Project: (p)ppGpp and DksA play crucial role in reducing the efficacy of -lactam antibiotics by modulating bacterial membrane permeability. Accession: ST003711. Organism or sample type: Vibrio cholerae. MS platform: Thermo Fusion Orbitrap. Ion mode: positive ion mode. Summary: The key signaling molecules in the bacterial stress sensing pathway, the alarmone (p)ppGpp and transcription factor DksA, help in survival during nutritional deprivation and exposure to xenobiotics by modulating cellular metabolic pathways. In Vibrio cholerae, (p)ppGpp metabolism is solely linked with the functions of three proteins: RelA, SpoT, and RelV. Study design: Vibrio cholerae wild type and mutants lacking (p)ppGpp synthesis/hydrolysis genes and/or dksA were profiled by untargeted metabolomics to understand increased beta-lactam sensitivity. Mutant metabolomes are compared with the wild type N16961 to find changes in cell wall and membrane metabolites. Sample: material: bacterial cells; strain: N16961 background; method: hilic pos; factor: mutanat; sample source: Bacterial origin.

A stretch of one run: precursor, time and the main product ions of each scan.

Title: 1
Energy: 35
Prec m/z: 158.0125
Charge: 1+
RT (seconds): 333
Peak m/z,INTENSITY
57.070,35
58.065,100
90.960,32
102.092,36

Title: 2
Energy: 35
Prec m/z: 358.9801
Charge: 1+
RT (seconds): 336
Peak m/z,INTENSITY
51.011,12
81.093,11
88.022,38
112.896,16
116.053,100
149.976,15
149.993,18
150.000,14
182.815,13
194.016,10
229.974,18
276.346,11
358.982,32

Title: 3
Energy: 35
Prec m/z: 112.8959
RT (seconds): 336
Peak m/z,INTENSITY
57.954,34
94.033,34
112.896,100

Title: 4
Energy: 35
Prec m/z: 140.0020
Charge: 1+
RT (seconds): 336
Peak m/z,INTENSITY
55.878,73
61.295,77
69.034,100
73.180,72
74.572,63
75.416,63
76.344,70
93.248,89
114.828,76
117.868,65
124.343,71
125.476,74

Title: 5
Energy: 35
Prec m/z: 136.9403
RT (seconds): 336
Peak m/z,INTENSITY
81.070,62
91.055,100
95.086,55
119.035,55

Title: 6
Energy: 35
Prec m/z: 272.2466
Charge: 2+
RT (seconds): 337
Peak m/z,INTENSITY
55.020,8
58.065,100
59.999,8
70.129,8
112.896,16
122.792,9
140.144,36
149.974,11
149.982,13
149.998,11
245.736,8
262.455,8
265.215,8
272.247,9
291.230,8
359.065,9
400.351,9
404.351,27

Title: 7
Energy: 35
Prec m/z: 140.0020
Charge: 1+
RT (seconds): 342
Peak m/z,INTENSITY
65.664,68
69.034,100
100.932,70
113.751,67
124.467,77
134.004,65
134.561,63

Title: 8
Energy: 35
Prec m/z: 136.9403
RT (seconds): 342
Peak m/z,INTENSITY
72.982,78
81.070,100

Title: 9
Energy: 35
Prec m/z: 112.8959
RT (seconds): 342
Peak m/z,INTENSITY
73.010,39
79.880,36
112.896,100

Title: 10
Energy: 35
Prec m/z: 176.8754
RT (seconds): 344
Peak m/z,INTENSITY
59.956,36
64.952,30
73.876,35
118.087,77
147.011,30
164.135,34
176.876,100

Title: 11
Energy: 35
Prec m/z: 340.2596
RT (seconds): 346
Peak m/z,INTENSITY
85.872,26
88.119,23
112.896,82
114.893,100
143.826,24
149.967,27
149.982,32
149.990,35
149.998,36
150.006,39
209.782,31
220.776,25
222.239,26
284.348,28
322.251,30
340.261,97

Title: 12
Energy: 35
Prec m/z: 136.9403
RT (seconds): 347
Peak m/z,INTENSITY
64.967,69
81.070,100
82.096,67
119.035,79

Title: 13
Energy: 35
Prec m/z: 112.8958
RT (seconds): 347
Peak m/z,INTENSITY
52.955,33
53.354,39
56.343,37
61.344,34
106.368,43
112.896,100

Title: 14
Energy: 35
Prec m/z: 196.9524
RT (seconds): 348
Peak m/z,INTENSITY
53.776,77
58.566,99
79.139,82
144.391,91
157.735,94
167.804,96
180.221,100

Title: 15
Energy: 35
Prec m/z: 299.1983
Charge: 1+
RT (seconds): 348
Peak m/z,INTENSITY
112.896,100
115.063,67
149.981,72
149.989,96
150.004,82
150.020,67
163.211,71

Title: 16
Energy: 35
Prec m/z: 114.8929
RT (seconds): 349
Peak m/z,INTENSITY
55.055,41
69.070,100
79.055,99
96.081,56
114.894,24

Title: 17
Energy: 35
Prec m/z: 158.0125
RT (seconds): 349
Peak m/z,INTENSITY
70.066,100
112.087,42

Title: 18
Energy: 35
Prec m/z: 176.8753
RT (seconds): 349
Peak m/z,INTENSITY
92.024,40
96.957,39
118.087,100
147.159,36
176.876,71

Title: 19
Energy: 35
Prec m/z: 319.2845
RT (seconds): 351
Peak m/z,INTENSITY
59.049,30
86.962,16
94.930,38
112.896,100

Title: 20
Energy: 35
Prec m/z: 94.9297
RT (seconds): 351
Peak m/z,INTENSITY
56.099,74
56.480,75
59.963,78
62.349,72
87.151,84
94.930,100

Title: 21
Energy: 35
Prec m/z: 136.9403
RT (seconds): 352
Peak m/z,INTENSITY
50.948,86
119.036,100
127.097,70

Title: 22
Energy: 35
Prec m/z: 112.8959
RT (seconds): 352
Peak m/z,INTENSITY
51.382,36
59.631,38
63.680,39
66.202,38
77.619,32
78.165,37
97.118,33
112.896,100

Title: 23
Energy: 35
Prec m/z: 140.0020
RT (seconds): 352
Peak m/z,INTENSITY
57.708,71
68.478,80
82.684,77
89.813,87
100.518,82
111.594,100
113.743,81

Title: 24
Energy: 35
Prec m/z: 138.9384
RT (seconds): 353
Peak m/z,INTENSITY
69.034,100
81.045,81
88.086,48
93.045,55
94.930,90
121.040,98

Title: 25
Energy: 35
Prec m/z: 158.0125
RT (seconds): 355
Peak m/z,INTENSITY
58.065,100
68.940,54
70.066,72
102.092,62
133.003,55
133.991,63
145.168,68
146.047,55

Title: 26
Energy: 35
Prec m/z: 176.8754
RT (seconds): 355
Peak m/z,INTENSITY
50.897,24
55.016,25
57.990,24
58.018,25
64.949,20
71.071,27
176.876,100

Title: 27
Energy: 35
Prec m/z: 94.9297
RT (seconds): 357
Peak m/z,INTENSITY
57.082,80
82.027,100

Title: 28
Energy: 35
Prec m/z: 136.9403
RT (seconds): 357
Peak m/z,INTENSITY
80.049,45
81.070,69
119.036,100

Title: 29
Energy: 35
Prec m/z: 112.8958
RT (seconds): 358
Peak m/z,INTENSITY
57.943,28
63.991,28
101.960,27
112.896,100

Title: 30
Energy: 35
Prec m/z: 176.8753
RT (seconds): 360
Peak m/z,INTENSITY
53.768,20
58.484,22
78.272,22
78.607,21
118.087,38
142.352,24
144.426,25
176.876,100

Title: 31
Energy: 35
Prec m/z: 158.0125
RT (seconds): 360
Peak m/z,INTENSITY
58.065,96
63.892,64
70.066,100
72.081,68
129.929,61
143.189,60

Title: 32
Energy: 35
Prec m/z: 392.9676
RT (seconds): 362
Peak m/z,INTENSITY
57.070,9
209.129,5
275.176,4
292.204,3
293.187,4
302.188,7
355.013,2
357.008,3
376.261,100

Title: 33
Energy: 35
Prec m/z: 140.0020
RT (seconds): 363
Peak m/z,INTENSITY
50.981,63
57.451,71
65.350,80
69.034,100
85.877,67
96.201,73
102.211,77
115.398,69
123.304,69

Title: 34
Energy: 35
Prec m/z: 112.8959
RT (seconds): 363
Peak m/z,INTENSITY
62.846,88
72.583,98
73.110,100
75.405,82
76.610,88

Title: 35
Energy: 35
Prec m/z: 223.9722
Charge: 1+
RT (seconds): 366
Peak m/z,INTENSITY
57.622,68
59.220,72
73.239,80
74.060,100
82.696,79
88.324,66
112.051,82
160.045,64
167.704,71

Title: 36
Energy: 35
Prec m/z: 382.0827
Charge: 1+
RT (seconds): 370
Peak m/z,INTENSITY
70.065,10
110.071,16
124.940,6
212.843,9
346.153,6
347.712,6
382.084,100

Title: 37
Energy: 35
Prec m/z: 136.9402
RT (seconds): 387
Peak m/z,INTENSITY
53.915,79
81.070,99
87.000,78
119.036,100

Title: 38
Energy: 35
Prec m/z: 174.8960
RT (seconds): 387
Peak m/z,INTENSITY
58.065,19
100.076,100
102.033,17
128.162,18

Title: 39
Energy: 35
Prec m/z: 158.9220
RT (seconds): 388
Peak m/z,INTENSITY
57.048,13
70.066,100
77.090,16
113.072,24

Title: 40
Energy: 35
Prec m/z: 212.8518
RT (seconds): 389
Peak m/z,INTENSITY
51.008,18
81.103,20
94.930,34
154.074,18
190.846,22
208.804,20
212.853,100

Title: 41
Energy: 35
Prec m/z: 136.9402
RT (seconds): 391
Peak m/z,INTENSITY
81.070,91
119.036,100
126.870,51

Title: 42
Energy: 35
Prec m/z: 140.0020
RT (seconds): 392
Peak m/z,INTENSITY
58.023,52
69.034,100
75.006,51
90.029,53
90.987,48
98.984,100
128.918,56

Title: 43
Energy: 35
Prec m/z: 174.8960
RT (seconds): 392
Peak m/z,INTENSITY
90.082,20
90.085,19
100.076,100
123.925,21
148.912,18
164.956,21

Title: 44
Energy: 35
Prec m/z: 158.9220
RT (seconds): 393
Peak m/z,INTENSITY
50.038,40
70.065,49
72.056,100
77.040,45

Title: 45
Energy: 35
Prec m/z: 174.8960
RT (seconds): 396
Peak m/z,INTENSITY
54.231,14
56.516,15
58.466,13
88.504,15
92.080,17
92.807,14
94.840,15
95.601,15
100.076,100
118.065,20
137.232,16

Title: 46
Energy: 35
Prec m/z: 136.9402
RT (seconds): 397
Peak m/z,INTENSITY
63.043,63
67.029,67
81.070,100
95.086,64
119.036,92

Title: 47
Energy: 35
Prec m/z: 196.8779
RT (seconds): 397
Peak m/z,INTENSITY
62.369,35
91.238,45
97.808,33
101.339,36
111.160,41
119.568,36
124.559,39
127.275,43
139.599,37
150.934,35
155.501,38
196.879,100

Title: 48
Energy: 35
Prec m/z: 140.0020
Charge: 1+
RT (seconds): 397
Peak m/z,INTENSITY
52.980,86
59.065,71
69.034,100
98.988,70

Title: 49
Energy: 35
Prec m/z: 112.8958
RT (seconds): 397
Peak m/z,INTENSITY
50.536,90
59.345,87
63.303,100
73.035,90
91.718,93

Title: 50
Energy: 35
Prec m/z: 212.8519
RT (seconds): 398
Peak m/z,INTENSITY
55.529,13
70.104,13
86.677,12
89.266,11
93.243,13
94.930,16
137.605,11
173.535,42
212.853,100

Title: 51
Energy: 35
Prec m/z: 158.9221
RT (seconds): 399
Peak m/z,INTENSITY
59.049,100
87.068,80
116.998,95
128.158,97

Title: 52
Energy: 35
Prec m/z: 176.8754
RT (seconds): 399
Peak m/z,INTENSITY
64.906,21
65.050,24
79.088,22
79.884,20
152.879,20
176.876,100

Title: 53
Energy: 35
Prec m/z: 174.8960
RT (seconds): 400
Peak m/z,INTENSITY
59.990,12
65.072,13
86.082,16
99.952,14
100.076,100

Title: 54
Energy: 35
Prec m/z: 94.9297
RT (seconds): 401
Peak m/z,INTENSITY
52.935,70
53.998,77
94.930,100

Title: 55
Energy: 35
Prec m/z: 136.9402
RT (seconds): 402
Peak m/z,INTENSITY
81.070,59
99.058,38
119.036,100
132.167,40

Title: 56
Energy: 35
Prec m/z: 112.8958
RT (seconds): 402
Peak m/z,INTENSITY
61.518,80
62.756,92
74.295,76
75.068,76
81.904,82
85.236,75
96.374,100
97.154,88

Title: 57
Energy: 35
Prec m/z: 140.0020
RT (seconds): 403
Peak m/z,INTENSITY
52.945,55
69.034,100
72.958,70
88.030,63
110.849,54
110.932,64
131.126,62

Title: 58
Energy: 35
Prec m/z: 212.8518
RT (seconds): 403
Peak m/z,INTENSITY
52.030,17
65.016,15
76.963,17
94.930,19
109.986,15
150.078,16
175.921,18
212.853,100

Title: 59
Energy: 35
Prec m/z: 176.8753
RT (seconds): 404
Peak m/z,INTENSITY
50.901,24
50.976,24
59.955,20
91.879,23
112.010,25
112.015,21
172.221,25
176.876,100

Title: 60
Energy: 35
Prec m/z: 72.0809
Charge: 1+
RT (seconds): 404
Peak m/z,INTENSITY
53.153,15
57.187,15
57.365,19
67.305,16
72.081,100
